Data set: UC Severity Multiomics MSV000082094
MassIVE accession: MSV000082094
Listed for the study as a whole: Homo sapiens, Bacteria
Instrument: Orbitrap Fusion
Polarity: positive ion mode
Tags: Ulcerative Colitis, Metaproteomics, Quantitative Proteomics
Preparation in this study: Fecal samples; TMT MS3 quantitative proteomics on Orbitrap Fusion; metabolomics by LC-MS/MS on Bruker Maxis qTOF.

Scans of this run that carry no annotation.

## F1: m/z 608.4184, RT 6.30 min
peak_mz = 89.058, h = 13.62
peak_mz = 115.071, h = 9.97
peak_mz = 133.086, h = 18.79
peak_mz = 140.063, h = 6.59
peak_mz = 169.062, h = 6.85
peak_mz = 177.108, h = 13.98
peak_mz = 179.068, h = 6.50
peak_mz = 191.103, h = 6.14
peak_mz = 195.101, h = 6.41
peak_mz = 197.086, h = 7.30
peak_mz = 221.133, h = 9.26
peak_mz = 253.112, h = 9.80
peak_mz = 283.177, h = 6.14
peak_mz = 293.132, h = 6.32
peak_mz = 302.167, h = 6.05
peak_mz = 325.193, h = 8.64
peak_mz = 327.226, h = 7.48
peak_mz = 335.219, h = 8.55
peak_mz = 339.268, h = 8.46
peak_mz = 357.277, h = 100.00
peak_mz = 358.288, h = 14.33
peak_mz = 432.279, h = 6.85
peak_mz = 447.262, h = 8.28
peak_mz = 449.257, h = 7.75
peak_mz = 457.330, h = 6.05
peak_mz = 497.244, h = 7.30
peak_mz = 570.243, h = 6.14
peak_mz = 593.452, h = 6.85

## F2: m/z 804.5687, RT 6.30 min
peak_mz = 133.083, h = 2.05
peak_mz = 173.083, h = 1.38
peak_mz = 355.262, h = 1.30
peak_mz = 357.275, h = 13.87
peak_mz = 358.282, h = 2.66
peak_mz = 373.278, h = 1.83
peak_mz = 375.285, h = 4.46
peak_mz = 393.287, h = 1.50
peak_mz = 408.314, h = 9.58
peak_mz = 409.313, h = 5.02
peak_mz = 410.321, h = 8.39
peak_mz = 411.215, h = 1.43
peak_mz = 411.246, h = 1.46
peak_mz = 411.320, h = 4.07
peak_mz = 412.238, h = 1.50
peak_mz = 413.161, h = 1.49
peak_mz = 413.264, h = 99.51
peak_mz = 414.268, h = 25.54
peak_mz = 415.197, h = 2.63
peak_mz = 415.279, h = 100.00
peak_mz = 416.282, h = 14.67
peak_mz = 433.290, h = 17.88
peak_mz = 434.286, h = 1.71
peak_mz = 441.255, h = 1.43
peak_mz = 456.304, h = 1.50
peak_mz = 608.411, h = 1.67
peak_mz = 608.918, h = 2.04
peak_mz = 786.592, h = 1.68

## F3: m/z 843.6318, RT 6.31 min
peak_mz = 81.071, h = 6.23
peak_mz = 95.088, h = 6.61
peak_mz = 133.085, h = 16.24
peak_mz = 181.101, h = 7.06
peak_mz = 195.133, h = 7.12
peak_mz = 213.115, h = 6.99
peak_mz = 219.123, h = 6.16
peak_mz = 240.159, h = 6.03
peak_mz = 287.208, h = 5.65
peak_mz = 357.274, h = 17.26
peak_mz = 358.283, h = 6.87
peak_mz = 364.220, h = 6.99
peak_mz = 365.313, h = 8.60
peak_mz = 366.322, h = 6.93
peak_mz = 383.333, h = 31.20
peak_mz = 388.227, h = 7.70
peak_mz = 397.311, h = 100.00
peak_mz = 398.318, h = 31.52
peak_mz = 399.315, h = 8.22
peak_mz = 401.336, h = 8.28
peak_mz = 408.309, h = 10.59
peak_mz = 415.322, h = 99.22
peak_mz = 416.327, h = 42.16
peak_mz = 417.325, h = 11.87
peak_mz = 448.250, h = 46.22
peak_mz = 449.257, h = 17.26
peak_mz = 451.216, h = 5.71
peak_mz = 454.397, h = 8.60

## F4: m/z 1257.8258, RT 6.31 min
peak_mz = 99.046, h = 6.57
peak_mz = 155.070, h = 20.31
peak_mz = 173.080, h = 4.55
peak_mz = 191.097, h = 7.27
peak_mz = 199.095, h = 4.45
peak_mz = 205.106, h = 15.58
peak_mz = 213.104, h = 6.18
peak_mz = 313.124, h = 4.50
peak_mz = 367.155, h = 10.03
peak_mz = 416.278, h = 4.25
peak_mz = 470.231, h = 4.25
peak_mz = 471.219, h = 24.07
peak_mz = 472.229, h = 9.59
peak_mz = 473.237, h = 100.00
peak_mz = 473.317, h = 11.77
peak_mz = 474.236, h = 25.37
peak_mz = 475.238, h = 28.66
peak_mz = 475.283, h = 4.35
peak_mz = 476.234, h = 12.36
peak_mz = 805.554, h = 4.15
peak_mz = 827.535, h = 6.67
peak_mz = 863.516, h = 16.06
peak_mz = 864.510, h = 6.82
peak_mz = 865.524, h = 30.59
peak_mz = 866.528, h = 10.13
peak_mz = 867.532, h = 9.34
peak_mz = 868.544, h = 6.43
peak_mz = 1253.761, h = 4.45

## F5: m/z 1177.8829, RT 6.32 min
peak_mz = 141.056, h = 2.86
peak_mz = 142.053, h = 2.71
peak_mz = 155.065, h = 13.82
peak_mz = 156.069, h = 4.30
peak_mz = 187.093, h = 3.10
peak_mz = 205.095, h = 3.79
peak_mz = 208.145, h = 3.06
peak_mz = 213.108, h = 4.26
peak_mz = 231.083, h = 2.94
peak_mz = 339.265, h = 3.45
peak_mz = 357.276, h = 100.00
peak_mz = 358.279, h = 30.42
peak_mz = 359.277, h = 6.35
peak_mz = 373.270, h = 16.30
peak_mz = 374.277, h = 6.31
peak_mz = 375.288, h = 46.22
peak_mz = 376.292, h = 7.93
peak_mz = 393.296, h = 4.06
peak_mz = 409.287, h = 3.33
peak_mz = 421.204, h = 2.94
peak_mz = 767.608, h = 7.47
peak_mz = 768.571, h = 5.34
peak_mz = 781.555, h = 2.94
peak_mz = 783.570, h = 26.12
peak_mz = 784.582, h = 17.53
peak_mz = 785.585, h = 43.04
peak_mz = 786.607, h = 19.27
peak_mz = 787.596, h = 8.20

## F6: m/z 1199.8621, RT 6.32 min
peak_mz = 155.068, h = 27.42
peak_mz = 173.081, h = 4.53
peak_mz = 191.090, h = 9.20
peak_mz = 199.097, h = 5.97
peak_mz = 205.104, h = 8.11
peak_mz = 213.112, h = 6.92
peak_mz = 231.119, h = 3.88
peak_mz = 249.134, h = 6.42
peak_mz = 267.087, h = 3.18
peak_mz = 349.142, h = 6.52
peak_mz = 357.270, h = 3.63
peak_mz = 367.148, h = 3.93
peak_mz = 373.260, h = 3.03
peak_mz = 381.176, h = 4.78
peak_mz = 381.203, h = 3.48
peak_mz = 385.308, h = 4.18
peak_mz = 413.261, h = 100.00
peak_mz = 414.264, h = 34.38
peak_mz = 415.278, h = 18.65
peak_mz = 416.284, h = 11.79
peak_mz = 433.294, h = 7.46
peak_mz = 458.189, h = 3.13
peak_mz = 803.552, h = 4.23
peak_mz = 805.584, h = 6.87
peak_mz = 806.377, h = 3.38
peak_mz = 806.557, h = 4.63
peak_mz = 807.574, h = 17.52
peak_mz = 808.570, h = 7.42

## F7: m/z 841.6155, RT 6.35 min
peak_mz = 90.059, h = 2.98
peak_mz = 96.093, h = 2.98
peak_mz = 145.100, h = 5.01
peak_mz = 177.110, h = 3.65
peak_mz = 181.120, h = 2.89
peak_mz = 187.149, h = 3.02
peak_mz = 194.121, h = 2.85
peak_mz = 239.090, h = 2.72
peak_mz = 255.207, h = 3.48
peak_mz = 287.200, h = 3.18
peak_mz = 337.250, h = 4.97
peak_mz = 355.258, h = 4.68
peak_mz = 357.280, h = 3.15
peak_mz = 373.271, h = 4.01
peak_mz = 374.288, h = 6.47
peak_mz = 379.287, h = 3.02
peak_mz = 383.339, h = 5.01
peak_mz = 384.330, h = 2.79
peak_mz = 395.286, h = 3.09
peak_mz = 397.305, h = 100.00
peak_mz = 398.310, h = 23.58
peak_mz = 413.312, h = 8.23
peak_mz = 415.318, h = 82.52
peak_mz = 416.320, h = 20.59
peak_mz = 417.328, h = 4.74
peak_mz = 449.285, h = 7.76
peak_mz = 450.283, h = 4.64
peak_mz = 451.300, h = 2.79

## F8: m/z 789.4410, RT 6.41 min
peak_mz = 123.115, h = 6.30
peak_mz = 133.083, h = 9.02
peak_mz = 143.065, h = 6.21
peak_mz = 148.118, h = 6.40
peak_mz = 155.066, h = 6.40
peak_mz = 162.110, h = 100.00
peak_mz = 163.114, h = 10.19
peak_mz = 166.081, h = 6.70
peak_mz = 175.034, h = 6.30
peak_mz = 180.104, h = 11.93
peak_mz = 183.116, h = 7.47
peak_mz = 184.077, h = 6.11
peak_mz = 185.167, h = 6.30
peak_mz = 219.089, h = 6.30
peak_mz = 221.145, h = 12.03
peak_mz = 292.202, h = 28.91
peak_mz = 294.205, h = 6.30
peak_mz = 312.146, h = 7.08
peak_mz = 327.151, h = 6.21
peak_mz = 339.247, h = 7.76
peak_mz = 352.224, h = 21.34
peak_mz = 353.220, h = 15.04
peak_mz = 417.222, h = 6.21
peak_mz = 438.193, h = 7.76
peak_mz = 439.190, h = 14.75
peak_mz = 473.287, h = 7.47
peak_mz = 711.395, h = 6.40
peak_mz = 730.353, h = 13.57

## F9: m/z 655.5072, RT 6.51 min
peak_mz = 88.046, h = 4.54
peak_mz = 95.086, h = 5.77
peak_mz = 133.084, h = 10.74
peak_mz = 137.060, h = 7.36
peak_mz = 142.076, h = 5.46
peak_mz = 146.092, h = 4.35
peak_mz = 153.052, h = 8.16
peak_mz = 177.106, h = 8.96
peak_mz = 178.115, h = 4.42
peak_mz = 180.099, h = 7.24
peak_mz = 181.079, h = 6.38
peak_mz = 197.075, h = 5.09
peak_mz = 209.077, h = 5.77
peak_mz = 213.108, h = 4.66
peak_mz = 219.125, h = 4.97
peak_mz = 227.077, h = 4.66
peak_mz = 229.132, h = 4.48
peak_mz = 242.078, h = 4.54
peak_mz = 265.110, h = 5.89
peak_mz = 295.135, h = 5.28
peak_mz = 323.146, h = 5.77
peak_mz = 337.101, h = 5.15
peak_mz = 337.233, h = 9.39
peak_mz = 339.135, h = 10.25
peak_mz = 339.249, h = 100.00
peak_mz = 340.253, h = 15.83
peak_mz = 341.155, h = 5.46
peak_mz = 341.261, h = 7.48

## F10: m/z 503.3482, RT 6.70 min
peak_mz = 141.070, h = 4.76
peak_mz = 145.025, h = 6.34
peak_mz = 147.079, h = 7.18
peak_mz = 159.122, h = 5.59
peak_mz = 168.794, h = 6.26
peak_mz = 171.117, h = 4.76
peak_mz = 197.140, h = 6.09
peak_mz = 203.148, h = 4.76
peak_mz = 205.094, h = 4.84
peak_mz = 205.119, h = 6.43
peak_mz = 217.151, h = 4.84
peak_mz = 229.044, h = 4.76
peak_mz = 235.124, h = 5.84
peak_mz = 239.135, h = 5.84
peak_mz = 277.150, h = 7.09
peak_mz = 283.102, h = 7.60
peak_mz = 297.105, h = 4.84
peak_mz = 335.101, h = 4.84
peak_mz = 367.256, h = 5.68
peak_mz = 384.807, h = 6.09
peak_mz = 418.251, h = 7.26
peak_mz = 487.250, h = 5.76
peak_mz = 500.342, h = 5.59
peak_mz = 501.296, h = 5.59
peak_mz = 501.366, h = 5.01
peak_mz = 503.349, h = 100.00

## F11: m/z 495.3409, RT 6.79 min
peak_mz = 110.101, h = 4.86
peak_mz = 121.064, h = 4.86
peak_mz = 121.100, h = 4.27
peak_mz = 123.042, h = 6.77
peak_mz = 123.114, h = 4.86
peak_mz = 133.102, h = 4.53
peak_mz = 135.077, h = 9.72
peak_mz = 137.099, h = 5.72
peak_mz = 149.136, h = 4.80
peak_mz = 153.003, h = 4.99
peak_mz = 153.084, h = 6.18
peak_mz = 155.012, h = 7.16
peak_mz = 165.089, h = 5.45
peak_mz = 179.069, h = 4.27
peak_mz = 184.071, h = 21.48
peak_mz = 189.175, h = 5.45
peak_mz = 190.168, h = 4.73
peak_mz = 203.184, h = 8.34
peak_mz = 211.124, h = 4.14
peak_mz = 213.116, h = 4.34
peak_mz = 213.176, h = 4.86
peak_mz = 219.035, h = 4.67
peak_mz = 250.118, h = 5.45
peak_mz = 279.267, h = 4.60
peak_mz = 283.121, h = 4.47
peak_mz = 454.203, h = 4.14
peak_mz = 469.364, h = 4.73
peak_mz = 495.343, h = 100.00

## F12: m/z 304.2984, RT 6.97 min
peak_mz = 91.056, h = 100.00
peak_mz = 92.061, h = 6.64
peak_mz = 93.069, h = 8.15
peak_mz = 95.088, h = 7.43
peak_mz = 107.088, h = 10.53
peak_mz = 109.102, h = 5.27
peak_mz = 132.087, h = 6.13
peak_mz = 133.103, h = 5.70
peak_mz = 134.079, h = 4.11
peak_mz = 134.106, h = 4.18
peak_mz = 135.085, h = 4.83
peak_mz = 135.124, h = 4.76
peak_mz = 149.131, h = 4.69
peak_mz = 163.109, h = 4.26
peak_mz = 168.092, h = 4.47
peak_mz = 180.095, h = 5.77
peak_mz = 212.238, h = 21.36
peak_mz = 213.235, h = 5.05
peak_mz = 214.090, h = 4.11
peak_mz = 304.295, h = 5.27

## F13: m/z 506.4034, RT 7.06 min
peak_mz = 84.081, h = 2.90
peak_mz = 86.098, h = 6.26
peak_mz = 97.062, h = 2.24
peak_mz = 104.107, h = 100.00
peak_mz = 105.112, h = 5.26
peak_mz = 109.100, h = 5.82
peak_mz = 123.119, h = 2.18
peak_mz = 132.099, h = 11.90
peak_mz = 133.103, h = 4.20
peak_mz = 139.109, h = 2.02
peak_mz = 143.071, h = 2.33
peak_mz = 184.074, h = 3.86
peak_mz = 185.082, h = 2.77
peak_mz = 185.108, h = 2.18
peak_mz = 203.141, h = 2.06
peak_mz = 221.063, h = 2.02
peak_mz = 221.116, h = 2.21
peak_mz = 225.172, h = 2.55
peak_mz = 241.160, h = 2.15
peak_mz = 251.131, h = 3.02
peak_mz = 267.147, h = 2.06
peak_mz = 285.133, h = 2.30
peak_mz = 303.193, h = 2.02
peak_mz = 365.137, h = 2.12
peak_mz = 429.307, h = 2.90
peak_mz = 447.254, h = 2.33
peak_mz = 503.361, h = 2.74
peak_mz = 506.402, h = 61.38

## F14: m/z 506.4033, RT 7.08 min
peak_mz = 86.097, h = 3.52
peak_mz = 103.038, h = 1.77
peak_mz = 104.107, h = 100.00
peak_mz = 105.111, h = 3.85
peak_mz = 106.110, h = 1.42
peak_mz = 132.102, h = 27.05
peak_mz = 133.107, h = 3.21
peak_mz = 135.078, h = 1.16
peak_mz = 143.073, h = 1.10
peak_mz = 152.097, h = 1.04
peak_mz = 161.140, h = 1.49
peak_mz = 165.119, h = 1.10
peak_mz = 175.145, h = 1.55
peak_mz = 189.122, h = 1.10
peak_mz = 190.998, h = 1.23
peak_mz = 206.070, h = 1.10
peak_mz = 257.090, h = 1.37
peak_mz = 289.109, h = 1.16
peak_mz = 291.151, h = 1.45
peak_mz = 506.406, h = 66.36

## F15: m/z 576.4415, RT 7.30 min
peak_mz = 109.102, h = 10.71
peak_mz = 123.126, h = 12.56
peak_mz = 140.069, h = 6.92
peak_mz = 149.135, h = 10.87
peak_mz = 151.144, h = 7.73
peak_mz = 177.164, h = 20.94
peak_mz = 191.175, h = 12.00
peak_mz = 199.097, h = 6.92
peak_mz = 199.169, h = 7.89
peak_mz = 201.107, h = 7.57
peak_mz = 203.175, h = 10.14
peak_mz = 205.200, h = 6.60
peak_mz = 209.154, h = 9.66
peak_mz = 223.169, h = 8.78
peak_mz = 235.159, h = 9.58
peak_mz = 249.181, h = 12.16
peak_mz = 261.155, h = 6.52
peak_mz = 263.198, h = 11.35
peak_mz = 293.166, h = 9.42
peak_mz = 301.141, h = 17.40
peak_mz = 341.276, h = 23.19
peak_mz = 342.314, h = 9.10
peak_mz = 359.291, h = 75.83
peak_mz = 360.295, h = 18.20
peak_mz = 361.307, h = 7.65
peak_mz = 381.272, h = 18.36
peak_mz = 399.285, h = 100.00
peak_mz = 400.292, h = 38.01

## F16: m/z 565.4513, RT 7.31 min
peak_mz = 109.100, h = 6.68
peak_mz = 135.119, h = 4.57
peak_mz = 149.133, h = 8.64
peak_mz = 151.112, h = 5.41
peak_mz = 151.148, h = 3.78
peak_mz = 163.146, h = 9.62
peak_mz = 177.124, h = 3.05
peak_mz = 177.165, h = 11.10
peak_mz = 181.122, h = 6.02
peak_mz = 191.180, h = 4.44
peak_mz = 195.138, h = 8.98
peak_mz = 203.180, h = 4.16
peak_mz = 205.159, h = 3.18
peak_mz = 209.153, h = 8.84
peak_mz = 217.192, h = 4.68
peak_mz = 223.171, h = 7.64
peak_mz = 231.206, h = 4.00
peak_mz = 237.179, h = 4.79
peak_mz = 245.228, h = 7.10
peak_mz = 249.185, h = 10.28
peak_mz = 250.185, h = 3.05
peak_mz = 263.203, h = 8.80
peak_mz = 323.275, h = 14.20
peak_mz = 341.283, h = 19.12
peak_mz = 342.286, h = 8.44
peak_mz = 359.295, h = 100.00
peak_mz = 360.298, h = 27.98
peak_mz = 361.300, h = 7.76

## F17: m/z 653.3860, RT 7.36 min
peak_mz = 89.064, h = 8.03
peak_mz = 98.035, h = 5.28
peak_mz = 102.072, h = 6.05
peak_mz = 123.110, h = 5.74
peak_mz = 135.080, h = 7.73
peak_mz = 139.071, h = 6.05
peak_mz = 155.004, h = 6.27
peak_mz = 162.119, h = 6.73
peak_mz = 166.091, h = 10.41
peak_mz = 177.113, h = 15.08
peak_mz = 181.105, h = 5.43
peak_mz = 195.136, h = 5.36
peak_mz = 205.199, h = 5.74
peak_mz = 207.090, h = 8.11
peak_mz = 211.093, h = 6.51
peak_mz = 231.098, h = 5.36
peak_mz = 238.183, h = 6.35
peak_mz = 240.133, h = 5.81
peak_mz = 243.117, h = 7.04
peak_mz = 251.120, h = 11.86
peak_mz = 309.276, h = 8.95
peak_mz = 323.141, h = 6.43
peak_mz = 337.255, h = 5.20
peak_mz = 351.244, h = 6.73
peak_mz = 353.256, h = 5.36
peak_mz = 375.255, h = 5.81
peak_mz = 601.376, h = 6.12
peak_mz = 653.385, h = 100.00

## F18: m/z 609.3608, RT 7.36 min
peak_mz = 85.041, h = 3.57
peak_mz = 94.077, h = 4.22
peak_mz = 133.085, h = 11.16
peak_mz = 134.091, h = 3.82
peak_mz = 153.058, h = 3.77
peak_mz = 155.134, h = 3.67
peak_mz = 157.102, h = 3.92
peak_mz = 163.144, h = 3.72
peak_mz = 170.051, h = 3.67
peak_mz = 177.110, h = 6.38
peak_mz = 183.084, h = 3.77
peak_mz = 197.069, h = 4.27
peak_mz = 209.074, h = 4.07
peak_mz = 221.129, h = 3.97
peak_mz = 237.108, h = 4.93
peak_mz = 237.216, h = 4.53
peak_mz = 273.227, h = 4.07
peak_mz = 295.147, h = 7.09
peak_mz = 307.194, h = 3.62
peak_mz = 311.147, h = 3.97
peak_mz = 311.174, h = 4.88
peak_mz = 311.322, h = 3.77
peak_mz = 335.187, h = 5.23
peak_mz = 351.254, h = 8.90
peak_mz = 352.254, h = 5.03
peak_mz = 431.322, h = 4.53
peak_mz = 591.389, h = 3.72
peak_mz = 609.361, h = 100.00

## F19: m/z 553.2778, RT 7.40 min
peak_mz = 104.989, h = 5.62
peak_mz = 133.084, h = 12.13
peak_mz = 133.100, h = 9.53
peak_mz = 166.087, h = 9.12
peak_mz = 173.013, h = 5.46
peak_mz = 192.070, h = 6.51
peak_mz = 197.076, h = 5.62
peak_mz = 207.137, h = 5.62
peak_mz = 214.173, h = 5.37
peak_mz = 219.101, h = 7.90
peak_mz = 221.143, h = 6.35
peak_mz = 233.116, h = 5.78
peak_mz = 237.106, h = 5.78
peak_mz = 239.086, h = 7.33
peak_mz = 289.291, h = 5.37
peak_mz = 295.105, h = 8.87
peak_mz = 301.182, h = 5.70
peak_mz = 304.187, h = 6.35
peak_mz = 327.172, h = 5.70
peak_mz = 337.112, h = 12.38
peak_mz = 353.267, h = 7.33
peak_mz = 453.264, h = 7.90
peak_mz = 507.202, h = 6.03
peak_mz = 525.282, h = 10.50
peak_mz = 526.282, h = 9.53
peak_mz = 551.279, h = 7.90
peak_mz = 551.352, h = 13.02
peak_mz = 553.276, h = 100.00

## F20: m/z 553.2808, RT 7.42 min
peak_mz = 102.071, h = 7.43
peak_mz = 109.101, h = 6.77
peak_mz = 149.098, h = 6.49
peak_mz = 164.084, h = 6.87
peak_mz = 181.082, h = 7.15
peak_mz = 185.100, h = 7.06
peak_mz = 197.073, h = 7.81
peak_mz = 231.169, h = 6.40
peak_mz = 245.153, h = 7.62
peak_mz = 247.203, h = 7.06
peak_mz = 252.095, h = 6.40
peak_mz = 254.115, h = 7.81
peak_mz = 265.102, h = 7.81
peak_mz = 265.144, h = 11.66
peak_mz = 293.186, h = 6.49
peak_mz = 295.115, h = 7.24
peak_mz = 343.314, h = 12.51
peak_mz = 354.260, h = 8.47
peak_mz = 365.209, h = 8.37
peak_mz = 377.227, h = 6.68
peak_mz = 453.257, h = 8.75
peak_mz = 481.241, h = 7.53
peak_mz = 505.358, h = 6.96
peak_mz = 509.245, h = 9.59
peak_mz = 525.273, h = 9.22
peak_mz = 551.271, h = 7.15
peak_mz = 551.348, h = 11.47
peak_mz = 553.277, h = 100.00

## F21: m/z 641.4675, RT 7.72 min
peak_mz = 111.007, h = 2.41
peak_mz = 118.085, h = 2.38
peak_mz = 123.038, h = 2.59
peak_mz = 133.086, h = 6.14
peak_mz = 134.086, h = 2.38
peak_mz = 137.056, h = 2.77
peak_mz = 137.093, h = 2.53
peak_mz = 197.077, h = 2.74
peak_mz = 210.133, h = 2.83
peak_mz = 225.134, h = 2.29
peak_mz = 239.108, h = 3.01
peak_mz = 251.123, h = 3.95
peak_mz = 253.102, h = 2.35
peak_mz = 267.115, h = 2.32
peak_mz = 291.156, h = 2.68
peak_mz = 321.233, h = 6.12
peak_mz = 323.246, h = 3.25
peak_mz = 341.156, h = 11.69
peak_mz = 343.176, h = 3.98
peak_mz = 343.221, h = 100.00
peak_mz = 344.156, h = 2.56
peak_mz = 344.222, h = 15.78
peak_mz = 345.134, h = 2.86
peak_mz = 345.218, h = 2.77
peak_mz = 371.199, h = 2.56
peak_mz = 519.306, h = 2.83
peak_mz = 525.278, h = 3.10
peak_mz = 639.325, h = 4.61

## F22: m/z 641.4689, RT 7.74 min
peak_mz = 89.061, h = 1.95
peak_mz = 133.085, h = 3.12
peak_mz = 138.062, h = 2.24
peak_mz = 141.128, h = 3.29
peak_mz = 177.111, h = 7.14
peak_mz = 181.080, h = 4.12
peak_mz = 193.079, h = 1.95
peak_mz = 205.110, h = 2.12
peak_mz = 209.084, h = 2.98
peak_mz = 211.093, h = 3.55
peak_mz = 237.101, h = 2.07
peak_mz = 253.102, h = 2.33
peak_mz = 255.111, h = 3.45
peak_mz = 257.221, h = 2.17
peak_mz = 283.170, h = 2.40
peak_mz = 299.247, h = 2.00
peak_mz = 309.163, h = 2.17
peak_mz = 321.241, h = 3.05
peak_mz = 322.238, h = 3.00
peak_mz = 341.154, h = 11.02
peak_mz = 342.152, h = 2.17
peak_mz = 343.217, h = 100.00
peak_mz = 344.224, h = 10.05
peak_mz = 345.205, h = 7.14
peak_mz = 385.173, h = 2.07
peak_mz = 393.220, h = 2.05
peak_mz = 579.307, h = 2.57
peak_mz = 639.331, h = 4.24

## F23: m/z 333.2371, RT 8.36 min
peak_mz = 109.065, h = 7.83
peak_mz = 109.101, h = 6.75
peak_mz = 119.086, h = 5.75
peak_mz = 123.051, h = 6.00
peak_mz = 123.115, h = 6.41
peak_mz = 150.092, h = 5.50
peak_mz = 152.103, h = 15.16
peak_mz = 165.092, h = 9.33
peak_mz = 168.860, h = 6.17
peak_mz = 175.150, h = 5.75
peak_mz = 195.088, h = 25.07
peak_mz = 209.105, h = 4.83
peak_mz = 224.125, h = 100.00
peak_mz = 225.124, h = 7.67
peak_mz = 278.175, h = 5.75

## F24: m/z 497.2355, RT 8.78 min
peak_mz = 100.080, h = 35.18
peak_mz = 111.044, h = 34.67
peak_mz = 121.061, h = 39.70
peak_mz = 140.104, h = 33.15
peak_mz = 141.122, h = 34.67
peak_mz = 149.131, h = 43.21
peak_mz = 151.138, h = 34.18
peak_mz = 161.104, h = 41.21
peak_mz = 179.103, h = 39.18
peak_mz = 190.127, h = 35.18
peak_mz = 197.067, h = 34.18
peak_mz = 209.070, h = 55.27
peak_mz = 209.162, h = 34.67
peak_mz = 210.146, h = 31.15
peak_mz = 215.145, h = 29.64
peak_mz = 223.093, h = 44.21
peak_mz = 236.128, h = 34.67
peak_mz = 237.117, h = 38.18
peak_mz = 239.118, h = 68.36
peak_mz = 245.160, h = 31.67
peak_mz = 251.121, h = 33.67
peak_mz = 251.161, h = 33.67
peak_mz = 253.136, h = 54.79
peak_mz = 309.128, h = 36.18
peak_mz = 319.206, h = 30.66
peak_mz = 335.209, h = 100.00
peak_mz = 412.311, h = 32.67
peak_mz = 421.259, h = 36.18

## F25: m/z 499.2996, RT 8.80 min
peak_mz = 109.100, h = 4.71
peak_mz = 121.065, h = 7.81
peak_mz = 123.046, h = 5.73
peak_mz = 137.057, h = 5.93
peak_mz = 141.124, h = 4.38
peak_mz = 145.049, h = 4.78
peak_mz = 163.074, h = 4.98
peak_mz = 166.097, h = 4.44
peak_mz = 179.109, h = 4.71
peak_mz = 181.081, h = 6.40
peak_mz = 183.063, h = 11.92
peak_mz = 190.126, h = 7.54
peak_mz = 193.088, h = 4.11
peak_mz = 198.122, h = 5.79
peak_mz = 205.037, h = 3.84
peak_mz = 207.093, h = 4.04
peak_mz = 209.111, h = 5.18
peak_mz = 221.111, h = 4.38
peak_mz = 228.128, h = 4.04
peak_mz = 279.111, h = 4.17
peak_mz = 335.214, h = 12.46
peak_mz = 336.230, h = 7.54
peak_mz = 342.131, h = 4.31
peak_mz = 370.197, h = 4.44
peak_mz = 499.303, h = 100.00

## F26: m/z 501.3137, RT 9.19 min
peak_mz = 95.047, h = 4.40
peak_mz = 97.070, h = 5.36
peak_mz = 107.047, h = 5.03
peak_mz = 123.041, h = 5.76
peak_mz = 123.080, h = 7.68
peak_mz = 139.079, h = 3.78
peak_mz = 148.088, h = 4.12
peak_mz = 149.061, h = 5.08
peak_mz = 150.063, h = 4.29
peak_mz = 159.075, h = 3.78
peak_mz = 163.117, h = 8.18
peak_mz = 164.112, h = 6.77
peak_mz = 179.067, h = 10.84
peak_mz = 179.103, h = 5.03
peak_mz = 181.077, h = 9.66
peak_mz = 189.119, h = 4.24
peak_mz = 195.093, h = 4.35
peak_mz = 210.975, h = 5.19
peak_mz = 219.137, h = 4.35
peak_mz = 235.125, h = 4.01
peak_mz = 255.075, h = 3.95
peak_mz = 255.111, h = 5.76
peak_mz = 261.249, h = 5.93
peak_mz = 269.125, h = 6.83
peak_mz = 279.120, h = 7.57
peak_mz = 411.252, h = 3.90
peak_mz = 445.362, h = 6.89
peak_mz = 501.318, h = 100.00

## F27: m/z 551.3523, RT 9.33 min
peak_mz = 95.087, h = 8.78
peak_mz = 109.103, h = 8.68
peak_mz = 111.083, h = 9.64
peak_mz = 123.040, h = 25.46
peak_mz = 137.059, h = 15.04
peak_mz = 139.072, h = 31.64
peak_mz = 165.050, h = 10.99
peak_mz = 167.066, h = 55.37
peak_mz = 181.083, h = 9.26
peak_mz = 183.066, h = 27.59
peak_mz = 184.068, h = 11.47
peak_mz = 185.079, h = 100.00
peak_mz = 208.137, h = 8.58
peak_mz = 209.074, h = 9.74
peak_mz = 244.123, h = 8.29
peak_mz = 261.189, h = 8.48
peak_mz = 277.136, h = 8.58
peak_mz = 279.156, h = 12.54
peak_mz = 325.080, h = 8.78
peak_mz = 379.202, h = 16.10
peak_mz = 423.141, h = 8.10
peak_mz = 437.230, h = 16.00
peak_mz = 439.221, h = 18.32
peak_mz = 489.319, h = 9.74
peak_mz = 491.329, h = 33.28
peak_mz = 492.342, h = 13.60
peak_mz = 549.330, h = 24.01
peak_mz = 551.347, h = 78.61

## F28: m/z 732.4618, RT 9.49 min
peak_mz = 123.044, h = 7.13
peak_mz = 125.001, h = 5.65
peak_mz = 131.082, h = 6.56
peak_mz = 153.047, h = 8.89
peak_mz = 184.071, h = 90.19
peak_mz = 193.086, h = 8.18
peak_mz = 195.143, h = 6.07
peak_mz = 197.075, h = 10.94
peak_mz = 209.075, h = 6.28
peak_mz = 237.111, h = 6.77
peak_mz = 239.079, h = 6.63
peak_mz = 253.104, h = 5.65
peak_mz = 306.166, h = 35.01
peak_mz = 307.170, h = 6.00
peak_mz = 311.098, h = 5.72
peak_mz = 324.178, h = 10.66
peak_mz = 329.145, h = 6.00
peak_mz = 333.120, h = 6.49
peak_mz = 355.181, h = 6.92
peak_mz = 361.172, h = 6.07
peak_mz = 369.137, h = 5.86
peak_mz = 381.181, h = 7.62
peak_mz = 445.376, h = 6.28
peak_mz = 457.175, h = 5.72
peak_mz = 499.246, h = 5.65
peak_mz = 541.269, h = 6.63
peak_mz = 560.329, h = 8.96
peak_mz = 732.454, h = 100.00

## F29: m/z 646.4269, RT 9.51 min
peak_mz = 121.028, h = 3.31
peak_mz = 123.038, h = 5.46
peak_mz = 137.057, h = 4.62
peak_mz = 179.068, h = 4.15
peak_mz = 181.079, h = 6.84
peak_mz = 183.062, h = 3.86
peak_mz = 193.084, h = 7.93
peak_mz = 209.076, h = 5.17
peak_mz = 227.090, h = 3.89
peak_mz = 234.146, h = 11.21
peak_mz = 235.154, h = 4.36
peak_mz = 253.107, h = 3.78
peak_mz = 262.141, h = 9.09
peak_mz = 271.122, h = 4.51
peak_mz = 277.182, h = 4.22
peak_mz = 280.153, h = 25.07
peak_mz = 297.125, h = 4.18
peak_mz = 328.123, h = 3.64
peak_mz = 329.154, h = 3.45
peak_mz = 343.181, h = 3.35
peak_mz = 345.156, h = 4.80
peak_mz = 371.155, h = 4.66
peak_mz = 474.280, h = 7.02
peak_mz = 534.301, h = 9.71
peak_mz = 586.404, h = 19.90
peak_mz = 587.411, h = 8.55
peak_mz = 644.406, h = 5.02
peak_mz = 646.426, h = 100.00

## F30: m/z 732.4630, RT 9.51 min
peak_mz = 123.043, h = 12.26
peak_mz = 125.055, h = 9.91
peak_mz = 184.073, h = 85.06
peak_mz = 195.095, h = 10.50
peak_mz = 209.077, h = 7.89
peak_mz = 223.093, h = 11.51
peak_mz = 260.165, h = 10.83
peak_mz = 265.142, h = 8.23
peak_mz = 267.118, h = 10.08
peak_mz = 270.131, h = 7.31
peak_mz = 288.155, h = 11.17
peak_mz = 291.156, h = 10.41
peak_mz = 306.171, h = 31.40
peak_mz = 307.169, h = 9.57
peak_mz = 308.293, h = 7.98
peak_mz = 322.174, h = 10.75
peak_mz = 323.140, h = 8.90
peak_mz = 349.218, h = 7.31
peak_mz = 355.123, h = 8.14
peak_mz = 367.189, h = 8.81
peak_mz = 369.188, h = 8.31
peak_mz = 377.264, h = 7.31
peak_mz = 389.338, h = 10.08
peak_mz = 401.120, h = 7.98
peak_mz = 413.182, h = 8.65
peak_mz = 498.327, h = 7.89
peak_mz = 672.450, h = 15.37
peak_mz = 732.469, h = 100.00
